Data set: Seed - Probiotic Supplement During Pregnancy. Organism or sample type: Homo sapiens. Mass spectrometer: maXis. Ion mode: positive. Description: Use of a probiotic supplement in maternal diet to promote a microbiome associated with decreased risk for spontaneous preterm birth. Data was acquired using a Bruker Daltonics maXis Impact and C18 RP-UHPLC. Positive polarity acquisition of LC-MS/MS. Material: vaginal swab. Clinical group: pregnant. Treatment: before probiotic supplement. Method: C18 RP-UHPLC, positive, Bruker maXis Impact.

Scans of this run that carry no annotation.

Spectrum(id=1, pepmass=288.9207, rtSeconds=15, mass_to_charge=[72.045, 86.099, 100.075, 110.067, 116.069, 140.084, 143.019, 171.147, 172.153, 174.043, 175.119, 198.972, 204.033], relInt=[5, 5, 100, 4, 5, 4, 4, 30, 8, 5, 11, 5, 4])

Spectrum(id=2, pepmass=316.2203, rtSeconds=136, mass_to_charge=[105.033, 149.059, 150.062, 173.131], relInt=[63, 100, 15, 6])

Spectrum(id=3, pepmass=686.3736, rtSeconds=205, mass_to_charge=[155.081, 156.085, 240.169, 247.126, 268.169, 327.168, 360.205, 383.192, 384.199, 401.197, 440.249, 468.295, 496.279, 514.285, 515.291, 622.028, 686.366], relInt=[29, 7, 15, 6, 23, 13, 7, 33, 10, 9, 7, 5, 13, 100, 24, 14, 5])

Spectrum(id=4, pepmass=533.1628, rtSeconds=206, mass_to_charge=[86.096, 115.087, 175.119, 225.124, 253.165, 271.176, 272.179, 399.233, 417.245, 418.248, 530.330, 531.332], relInt=[13, 4, 7, 9, 13, 22, 5, 9, 65, 17, 100, 44])

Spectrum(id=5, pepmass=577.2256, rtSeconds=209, mass_to_charge=[261.125, 265.141, 267.158, 337.105, 338.109, 365.133, 559.317, 577.226], relInt=[3, 5, 10, 11, 5, 8, 3, 100])

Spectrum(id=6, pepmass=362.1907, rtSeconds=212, mass_to_charge=[105.035, 137.055, 160.992, 228.182, 362.191], relInt=[19, 18, 19, 24, 100])

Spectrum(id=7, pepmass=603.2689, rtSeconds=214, mass_to_charge=[227.059, 228.062, 245.069, 246.072, 263.079, 415.164, 416.167], relInt=[48, 4, 47, 5, 22, 100, 20])

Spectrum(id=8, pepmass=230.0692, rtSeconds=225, mass_to_charge=[77.039, 105.033, 106.036, 117.001, 145.017, 147.983, 149.059, 160.990, 161.993, 165.994, 179.001, 180.006, 197.011, 215.022], relInt=[11, 65, 4, 8, 10, 11, 19, 100, 7, 9, 63, 4, 32, 9])

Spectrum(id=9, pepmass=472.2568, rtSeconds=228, mass_to_charge=[140.066, 181.055, 261.109, 263.121, 469.248, 469.750, 472.256], relInt=[2, 2, 3, 2, 5, 3, 100])

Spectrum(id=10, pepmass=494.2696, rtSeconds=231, mass_to_charge=[240.111, 491.256, 494.269], relInt=[3, 4, 100])

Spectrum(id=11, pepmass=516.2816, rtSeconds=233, mass_to_charge=[129.100, 133.098, 177.111, 299.198, 305.132, 513.277, 513.776, 514.273, 516.283], relInt=[1, 2, 1, 1, 1, 3, 2, 1, 100])

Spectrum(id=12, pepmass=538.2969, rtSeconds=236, mass_to_charge=[151.039, 451.087, 535.293, 538.296], relInt=[4, 3, 4, 100])

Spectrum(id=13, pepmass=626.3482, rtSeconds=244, mass_to_charge=[478.990, 541.006, 542.005, 559.023, 623.032, 624.033, 626.351], relInt=[5, 12, 4, 4, 100, 26, 34])

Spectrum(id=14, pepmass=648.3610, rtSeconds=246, mass_to_charge=[89.057, 144.077, 284.155, 337.105, 337.156, 338.112, 648.362], relInt=[4, 2, 2, 33, 2, 5, 100])

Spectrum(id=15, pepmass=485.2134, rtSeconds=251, mass_to_charge=[120.081, 485.215], relInt=[5, 100])

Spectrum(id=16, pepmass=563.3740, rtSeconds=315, mass_to_charge=[337.109, 561.347, 563.374], relInt=[3, 11, 100])

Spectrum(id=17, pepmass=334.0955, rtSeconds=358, mass_to_charge=[105.033, 106.036, 149.059, 150.062, 160.990, 179.001, 197.011, 215.022, 249.042, 267.053], relInt=[74, 5, 100, 10, 47, 28, 14, 5, 7, 4])

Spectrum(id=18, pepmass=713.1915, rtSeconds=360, mass_to_charge=[149.056, 337.104, 338.110, 339.109, 339.256, 355.213, 361.233, 362.232, 363.235, 371.078, 372.082, 373.228, 374.230, 381.130, 382.131, 389.048, 399.074, 400.080, 417.090, 418.092, 675.350], relInt=[8, 100, 37, 9, 11, 12, 85, 16, 6, 12, 7, 27, 9, 6, 8, 6, 89, 12, 16, 7, 7])

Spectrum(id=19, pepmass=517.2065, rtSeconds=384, mass_to_charge=[104.107, 105.032, 149.059, 150.062, 193.088, 459.252], relInt=[5, 9, 100, 12, 7, 6])

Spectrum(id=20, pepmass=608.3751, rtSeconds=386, mass_to_charge=[87.042, 89.059, 102.066, 133.085, 177.111, 339.292, 605.366, 605.870, 606.371, 608.375], relInt=[1, 1, 1, 2, 1, 1, 1, 1, 1, 100])

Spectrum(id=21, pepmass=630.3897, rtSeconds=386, mass_to_charge=[102.066, 133.086, 177.109, 542.341, 564.363, 595.366, 627.377, 627.883, 630.388], relInt=[1, 1, 1, 1, 1, 1, 3, 1, 100])

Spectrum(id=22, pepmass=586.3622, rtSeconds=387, mass_to_charge=[89.060, 90.061, 133.084, 177.111, 520.321, 520.813, 583.352, 583.850, 584.357, 586.360], relInt=[1, 1, 1, 1, 1, 1, 2, 1, 1, 100])

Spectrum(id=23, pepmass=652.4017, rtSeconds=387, mass_to_charge=[133.087, 337.104, 338.101, 586.362, 594.314, 649.360, 649.401, 650.418, 652.401], relInt=[4, 29, 5, 11, 3, 3, 6, 3, 100])

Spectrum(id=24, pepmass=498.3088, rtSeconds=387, mass_to_charge=[89.058, 133.085, 177.110, 184.074, 233.069, 277.095, 495.299, 495.798, 496.312, 498.308], relInt=[3, 2, 1, 1, 1, 1, 4, 3, 1, 100])

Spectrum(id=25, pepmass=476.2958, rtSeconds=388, mass_to_charge=[80.054, 87.041, 89.059, 133.086, 177.109, 189.044, 339.286, 369.135, 473.288, 473.788, 474.290, 474.782, 476.295], relInt=[1, 1, 2, 2, 1, 1, 2, 1, 5, 4, 2, 1, 100])

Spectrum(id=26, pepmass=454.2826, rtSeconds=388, mass_to_charge=[89.059, 133.085, 207.054, 233.068, 251.082, 271.134, 287.150, 429.257, 451.281, 451.774, 452.276, 454.281], relInt=[6, 5, 1, 1, 1, 1, 1, 2, 4, 7, 1, 100])

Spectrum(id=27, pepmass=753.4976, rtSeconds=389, mass_to_charge=[753.497], relInt=[100])

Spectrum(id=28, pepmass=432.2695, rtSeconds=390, mass_to_charge=[89.059, 432.272], relInt=[10, 100])

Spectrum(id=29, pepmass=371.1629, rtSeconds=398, mass_to_charge=[149.095, 371.162], relInt=[5, 100])

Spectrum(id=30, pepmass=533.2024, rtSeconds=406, mass_to_charge=[89.059, 105.032, 106.037, 149.060, 150.063, 160.989, 163.076, 164.078, 178.998, 197.013, 233.068, 301.112, 362.129, 363.132, 365.134, 381.103, 382.107, 399.115, 503.139, 504.145, 531.257, 531.371], relInt=[6, 73, 16, 47, 7, 14, 100, 7, 7, 12, 8, 24, 46, 6, 12, 30, 12, 23, 73, 24, 8, 16])

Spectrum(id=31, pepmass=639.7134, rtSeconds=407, mass_to_charge=[89.060, 102.067, 121.068, 133.085, 144.076, 147.078, 177.111, 184.074, 221.140, 232.128, 247.203, 291.232, 343.216, 365.138, 407.213, 451.232, 495.257, 637.373, 637.441, 637.705, 638.035, 639.711], relInt=[3, 2, 2, 6, 2, 2, 2, 1, 2, 1, 1, 1, 1, 2, 2, 2, 2, 8, 1, 6, 4, 100])

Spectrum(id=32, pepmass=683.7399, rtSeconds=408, mass_to_charge=[89.061, 133.086, 163.077, 164.079, 177.111, 247.211, 319.196, 337.105, 337.206, 338.109, 339.253, 341.264, 343.224, 344.232, 365.137, 366.140, 680.365, 680.467, 681.398, 681.732, 682.067, 683.737], relInt=[3, 4, 11, 3, 3, 3, 6, 6, 5, 6, 4, 3, 8, 3, 26, 13, 7, 6, 5, 6, 5, 100])

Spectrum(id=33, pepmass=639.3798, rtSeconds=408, mass_to_charge=[89.060, 102.067, 121.065, 133.086, 144.077, 165.088, 177.111, 233.070, 247.208, 343.224, 365.137, 407.207, 451.236, 495.255, 595.342, 595.688, 610.026, 610.366, 636.444, 637.371, 637.707, 639.378], relInt=[3, 1, 1, 3, 1, 1, 2, 1, 2, 2, 1, 2, 1, 1, 1, 1, 1, 1, 2, 8, 9, 100])

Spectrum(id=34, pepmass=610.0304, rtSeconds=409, mass_to_charge=[89.059, 102.067, 121.064, 133.085, 144.077, 147.082, 165.090, 166.090, 177.112, 188.103, 247.206, 291.233, 363.179, 365.138, 407.204, 451.235, 452.238, 495.261, 566.003, 608.021, 608.354, 610.026], relInt=[2, 1, 1, 4, 1, 1, 1, 1, 2, 1, 1, 1, 1, 1, 1, 1, 1, 1, 1, 6, 6, 100])

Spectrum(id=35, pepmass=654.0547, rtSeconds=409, mass_to_charge=[89.057, 133.086, 177.112, 233.070, 247.206, 319.197, 335.163, 353.198, 451.232, 551.656, 580.672, 610.031, 610.365, 610.695, 611.026, 617.371, 624.709, 650.459, 651.457, 652.047, 652.376, 654.052], relInt=[2, 4, 2, 2, 3, 2, 3, 2, 5, 2, 2, 7, 8, 5, 2, 2, 2, 4, 4, 4, 4, 100])

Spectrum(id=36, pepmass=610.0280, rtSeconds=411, mass_to_charge=[89.061, 102.068, 133.086, 144.077, 146.094, 165.093, 247.207, 277.095, 451.236, 507.296, 566.004, 566.331, 566.669, 571.321, 581.314, 606.433, 607.337, 607.438, 608.018, 608.356, 608.433, 610.027], relInt=[3, 2, 2, 3, 1, 2, 1, 1, 2, 1, 6, 5, 2, 1, 1, 9, 1, 8, 7, 6, 2, 100])

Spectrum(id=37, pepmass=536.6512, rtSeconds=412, mass_to_charge=[89.060, 121.066, 133.086, 147.081, 177.113, 233.069, 247.207, 287.151, 315.181, 407.209, 419.235, 441.234, 449.239, 451.236, 463.260, 495.258, 507.283, 534.341, 534.644, 534.841, 534.979, 536.650], relInt=[5, 4, 6, 2, 3, 3, 2, 2, 1, 3, 1, 2, 1, 4, 2, 2, 2, 9, 17, 6, 13, 100])

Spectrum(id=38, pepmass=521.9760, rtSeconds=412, mass_to_charge=[89.060, 121.066, 133.086, 144.076, 177.113, 184.073, 189.045, 233.072, 271.151, 277.098, 287.148, 375.202, 407.209, 419.234, 451.235, 452.242, 495.264, 507.284, 519.378, 519.968, 520.301, 521.973], relInt=[5, 4, 5, 2, 3, 2, 2, 2, 2, 2, 3, 2, 3, 2, 3, 2, 2, 2, 2, 24, 19, 100])

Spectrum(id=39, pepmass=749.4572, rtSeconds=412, mass_to_charge=[89.059, 102.068, 121.065, 133.086, 177.113, 247.207, 291.231, 746.445, 746.946, 747.449, 749.455], relInt=[2, 1, 1, 3, 1, 1, 1, 1, 1, 1, 100])

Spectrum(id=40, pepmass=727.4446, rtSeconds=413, mass_to_charge=[89.060, 121.066, 133.087, 177.113, 247.208, 291.235, 724.434, 724.944, 725.444, 727.444], relInt=[1, 1, 2, 1, 1, 1, 1, 1, 1, 100])

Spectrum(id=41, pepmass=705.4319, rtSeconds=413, mass_to_charge=[89.060, 121.066, 133.086, 165.092, 177.113, 247.207, 291.234, 702.420, 702.924, 705.430], relInt=[1, 1, 2, 1, 1, 1, 1, 1, 1, 100])

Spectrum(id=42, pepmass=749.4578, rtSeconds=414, mass_to_charge=[89.060, 121.064, 124.082, 133.086, 144.077, 177.114, 247.208, 291.234, 451.233, 683.417, 683.920, 705.429, 706.419, 746.443, 746.955, 747.454, 749.457], relInt=[1, 1, 1, 2, 1, 1, 1, 1, 1, 2, 1, 1, 1, 1, 1, 1, 100])

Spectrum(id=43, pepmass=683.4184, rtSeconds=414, mass_to_charge=[89.060, 121.065, 133.087, 177.112, 247.208, 291.234, 680.407, 680.908, 683.416], relInt=[1, 1, 2, 1, 1, 1, 1, 1, 100])

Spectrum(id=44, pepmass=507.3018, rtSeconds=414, mass_to_charge=[80.055, 89.059, 111.045, 121.064, 124.082, 131.052, 133.089, 189.044, 233.068, 247.210, 262.126, 271.153, 277.099, 303.118, 319.188, 331.179, 337.206, 341.139, 407.206, 485.268, 505.296, 507.300], relInt=[4, 7, 4, 4, 4, 6, 9, 5, 5, 4, 4, 3, 5, 3, 3, 3, 4, 7, 3, 4, 37, 100])

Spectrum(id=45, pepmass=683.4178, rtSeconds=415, mass_to_charge=[89.061, 102.069, 121.065, 133.087, 144.078, 227.203, 247.207, 291.235, 640.359, 680.406, 680.908, 683.417], relInt=[1, 1, 1, 1, 1, 1, 1, 1, 1, 1, 1, 100])

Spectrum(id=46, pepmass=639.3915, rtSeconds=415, mass_to_charge=[89.060, 121.065, 133.087, 177.114, 227.203, 247.208, 596.335, 636.381, 636.885, 639.390], relInt=[1, 1, 1, 1, 1, 1, 1, 1, 1, 100])

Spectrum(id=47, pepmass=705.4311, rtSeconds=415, mass_to_charge=[89.061, 133.086, 177.114, 227.204, 247.207, 291.233, 365.141, 639.390, 639.884, 661.405, 702.418, 702.921, 703.430, 705.430], relInt=[1, 1, 1, 1, 1, 1, 1, 1, 1, 1, 1, 1, 1, 100])

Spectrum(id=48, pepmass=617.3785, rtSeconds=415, mass_to_charge=[89.061, 121.065, 133.087, 177.112, 247.207, 291.236, 337.106, 393.977, 413.981, 455.990, 476.003, 477.992, 540.011, 558.024, 614.367, 614.870, 615.374, 617.377], relInt=[1, 1, 2, 1, 1, 1, 1, 1, 1, 1, 1, 1, 3, 1, 2, 1, 1, 100])

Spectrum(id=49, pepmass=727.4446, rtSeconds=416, mass_to_charge=[87.045, 89.060, 102.067, 121.068, 133.086, 144.079, 177.113, 227.204, 247.207, 291.238, 331.179, 617.889, 661.402, 661.907, 662.406, 669.394, 683.414, 724.433, 724.935, 725.333, 725.438, 727.444], relInt=[1, 1, 1, 1, 3, 1, 2, 1, 1, 1, 1, 1, 2, 1, 1, 1, 1, 2, 1, 1, 1, 100])

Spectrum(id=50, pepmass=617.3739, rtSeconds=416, mass_to_charge=[89.059, 133.086, 247.207, 331.955, 337.106, 393.974, 413.977, 415.976, 455.990, 475.997, 477.992, 540.010, 558.020, 614.364, 614.871, 615.366, 617.373], relInt=[1, 1, 1, 1, 1, 1, 1, 1, 1, 1, 2, 5, 1, 2, 1, 1, 100])

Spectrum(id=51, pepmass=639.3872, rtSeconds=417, mass_to_charge=[89.060, 121.065, 133.085, 165.091, 227.201, 247.205, 596.333, 636.377, 636.878, 637.372, 639.386], relInt=[1, 1, 1, 1, 1, 1, 1, 2, 1, 1, 100])

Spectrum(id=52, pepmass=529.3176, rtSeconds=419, mass_to_charge=[85.101, 121.065, 133.087, 177.113, 218.101, 221.137, 247.202, 287.148, 331.171, 341.304, 342.304, 363.173, 419.222, 451.232, 466.254, 479.242, 507.287, 526.307, 526.629, 526.812, 527.311, 529.317], relInt=[1, 2, 1, 1, 1, 1, 1, 1, 1, 2, 1, 1, 1, 1, 1, 1, 1, 3, 1, 2, 1, 100])

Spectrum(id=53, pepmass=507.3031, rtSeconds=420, mass_to_charge=[89.059, 103.053, 121.062, 124.080, 214.118, 247.204, 339.160, 347.166, 444.231, 463.256, 464.252, 479.239, 504.289, 504.796, 505.299, 507.302], relInt=[2, 1, 2, 1, 1, 1, 1, 1, 1, 1, 1, 1, 4, 3, 3, 100])

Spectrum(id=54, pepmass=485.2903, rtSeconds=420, mass_to_charge=[109.101, 121.064, 155.067, 199.086, 244.133, 247.203, 310.304, 341.304, 342.313, 391.191, 482.280, 485.290], relInt=[2, 2, 2, 2, 2, 3, 2, 4, 3, 2, 3, 100])

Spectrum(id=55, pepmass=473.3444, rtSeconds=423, mass_to_charge=[472.293, 473.344], relInt=[1, 100])

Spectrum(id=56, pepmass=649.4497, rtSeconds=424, mass_to_charge=[133.085, 144.076, 146.096, 177.113, 337.106, 369.174, 385.179, 617.369, 623.323, 646.388, 646.889, 647.397, 647.466, 647.888, 649.450], relInt=[1, 1, 1, 1, 2, 1, 1, 1, 1, 9, 5, 5, 1, 1, 100])

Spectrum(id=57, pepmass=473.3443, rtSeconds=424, mass_to_charge=[133.085, 473.345], relInt=[1, 100])

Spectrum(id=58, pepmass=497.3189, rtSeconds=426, mass_to_charge=[80.055, 87.046, 133.084, 146.094, 177.112, 379.161, 385.176, 415.182, 433.193, 477.295, 494.307, 494.814, 495.310, 497.318], relInt=[1, 1, 1, 1, 1, 1, 1, 2, 1, 1, 2, 3, 2, 100])

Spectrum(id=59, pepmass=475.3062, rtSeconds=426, mass_to_charge=[473.345, 475.305], relInt=[100, 49])

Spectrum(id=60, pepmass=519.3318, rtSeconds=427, mass_to_charge=[517.371, 519.332], relInt=[84, 100])

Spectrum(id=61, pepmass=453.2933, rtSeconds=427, mass_to_charge=[89.058, 131.068, 133.102, 233.072, 385.178, 428.766, 450.286, 450.783, 451.289, 453.293], relInt=[2, 1, 1, 1, 5, 1, 9, 6, 1, 100])

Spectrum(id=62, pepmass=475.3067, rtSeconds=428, mass_to_charge=[473.344, 475.305], relInt=[84, 100])

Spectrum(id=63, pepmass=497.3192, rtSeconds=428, mass_to_charge=[89.058, 133.085, 177.111, 261.219, 339.220, 379.159, 397.174, 415.180, 433.198, 472.791, 494.312, 494.817, 495.306, 497.319], relInt=[2, 2, 1, 1, 1, 1, 1, 1, 1, 1, 3, 2, 1, 100])
